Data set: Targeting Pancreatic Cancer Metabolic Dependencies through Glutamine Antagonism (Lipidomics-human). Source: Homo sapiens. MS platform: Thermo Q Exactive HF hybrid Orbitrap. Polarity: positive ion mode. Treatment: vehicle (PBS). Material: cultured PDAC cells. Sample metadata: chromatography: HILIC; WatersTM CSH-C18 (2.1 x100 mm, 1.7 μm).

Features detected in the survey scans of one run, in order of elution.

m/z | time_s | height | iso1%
156.040 | 733 | 9.9e4 | -
121.466 | 733 | 5.1e4 | -
77.775 | 733 | 2.7e4 | -
216.014 | 733 | 2.2e4 | -
123.016 | 734 | 3.2e4 | -
274.092 | 734 | 2.9e4 | -
117.076 | 736 | 4.7e4 | -
121.512 | 736 | 3.7e4 | -
162.929 | 736 | 2.3e4 | -
336.139 | 736 | 2.3e4 | -
324.058 | 737 | 9.0e4 | -
130.134 | 737 | 3.3e4 | -
121.489 | 737 | 3.1e4 | -
358.121 | 737 | 2.8e4 | -
77.731 | 737 | 2.4e4 | -
260.053 | 738 | 7.0e4 | -
615.153 | 738 | 4.5e4 | -
123.065 | 738 | 3.4e4 | -
121.467 | 738 | 3.0e4 | -
250.093 | 738 | 2.4e4 | -
158.154 | 740 | 1.3e5 | 9
77.742 | 740 | 3.4e4 | -
77.731 | 740 | 2.2e4 | -
98.985 | 741 | 1.6e5 | -
111.056 | 741 | 1.2e5 | -
121.492 | 741 | 2.8e4 | -
118.067 | 741 | 2.7e4 | -
246.156 | 741 | 2.4e4 | -
165.113 | 741 | 2.2e4 | -
145.986 | 742 | 4.1e4 | -
428.036 | 742 | 3.0e4 | -
139.049 | 742 | 2.1e4 | -
293.084 | 742 | 2.1e4 | -
203.172 | 742 | 2.0e4 | -
121.469 | 745 | 3.4e4 | -
218.150 | 745 | 2.3e4 | -
77.765 | 746 | 3.2e4 | -
98.009 | 748 | 3.0e4 | -
231.097 | 749 | 7.9e4 | -
156.041 | 749 | 7.6e4 | -
